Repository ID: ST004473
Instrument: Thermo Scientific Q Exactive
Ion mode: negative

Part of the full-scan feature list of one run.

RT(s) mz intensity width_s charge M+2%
1033 197.049 1.9e5 5 - -
1033 518.931 1.7e5 12 - -
1033 728.881 1.2e5 6 - -
1034 386.784 3.3e5 6 - -
1034 568.986 2.4e5 13 - -
1034 744.912 2.2e5 10 - -
1034 591.971 2.0e5 11 - -
1035 614.958 3.0e5 5 - -
1035 794.967 2.4e5 5 - -
1035 120.020 2.0e5 12 - -
1035 74.024 1.7e5 10 - -
1035 283.961 1.6e5 15 - -
1035 508.938 1.5e5 8 - -
1035 610.936 3.2e5 8 2 -
1035 412.967 2.4e5 15 - -
1035 779.998 2.0e5 6 - -
1035 87.045 1.8e5 10 - -
1035 696.962 1.3e5 4 - -
1035 329.175 1.3e5 16 - -
1035 198.075 1.2e5 10 - -
1035 563.957 1.2e5 4 - -
1035 574.010 1.1e5 5 - -
1035 712.935 1.1e5 6 - -
1036 128.005 3.6e5 30 - -
1036 558.454 3.5e5 4 - -
1036 573.956 2.7e5 4 - -
1036 263.149 2.5e5 19 - -
1036 180.041 2.3e5 6 - -
1036 655.959 2.2e5 8 - -
1036 860.938 2.1e5 13 - -
1036 647.943 1.8e5 5 - -
1036 140.799 1.6e5 4 - -
1036 314.969 1.5e5 23 - -
1036 411.254 1.5e5 22 - -
1036 137.028 1.3e5 4 - -
1036 908.918 1.3e5 10 - -
1036 247.106 1.3e5 10 - -
1036 140.009 1.3e5 9 - -
1036 84.991 5.6e4 3 - -
1036 770.948 2.3e5 4 - -
1036 136.052 1.4e5 4 - -
1037 130.060 2.5e5 17 - -
1037 203.033 2.3e5 10 - -
1037 522.955 1.3e5 8 - -
1037 521.967 1.3e5 8 - -
1037 804.956 1.3e5 4 - -
1037 636.953 5.6e4 5 - -
1037 475.950 3.9e5 13 - -
1037 528.932 2.4e5 6 - -
1037 602.977 2.0e5 8 - -
1037 487.931 1.9e5 4 - -
1037 852.951 1.7e5 4 - -
1037 115.070 1.1e5 4 - -
1038 495.947 3.1e5 13 - -
1038 180.038 2.2e5 9 - -
1038 636.464 2.1e5 4 - -
1038 143.071 1.7e5 11 - -
1038 652.438 1.5e5 2 - -
1038 636.019 1.3e5 6 - -
1039 517.452 2.8e5 3 2 -
1039 413.003 2.2e5 20 - -
1039 265.075 2.0e5 8 - -
1039 422.968 1.9e5 16 - -
1039 619.453 1.9e5 6 - -
1039 138.988 1.7e5 14 - -
1039 404.004 3.3e5 24 - -
1039 346.011 2.4e5 31 - -
1039 561.975 2.3e5 9 - -
1039 447.967 2.0e5 4 - -
1039 764.941 1.9e5 17 - -
1039 365.964 1.8e5 5 - -
1039 236.065 1.6e5 6 - -
1039 826.914 1.4e5 16 - -
1040 411.983 3.1e5 16 - -
1040 345.220 3.0e5 7 - -
1040 918.980 2.5e5 15 - -
1040 565.941 1.8e5 4 - -
1040 577.950 4.2e5 24 - -
1040 569.934 3.3e5 9 - -
1040 836.977 3.2e5 24 - -
1040 669.967 3.2e5 15 - -
1040 330.989 3.0e5 30 - -
1040 615.954 2.0e5 3 - -
1040 840.972 1.7e5 4 - -
1041 599.958 3.9e5 10 - -
1041 717.967 3.2e5 4 - -
1041 493.985 3.0e5 5 - -
1041 121.014 2.2e5 11 - -
1041 660.454 2.0e5 7 - -
1041 478.975 2.0e5 12 - -
1041 410.721 1.4e5 11 - -
1041 223.058 1.1e5 5 - -
1041 692.939 3.8e5 19 - -
1041 224.015 3.8e5 23 - -
1041 676.965 3.5e5 13 - -
1041 552.027 3.5e5 3 - -
1041 698.999 2.3e5 6 - -
1041 665.485 2.1e5 4 - -
1041 262.878 1.8e5 3 - -
1041 500.965 1.8e5 6 - -
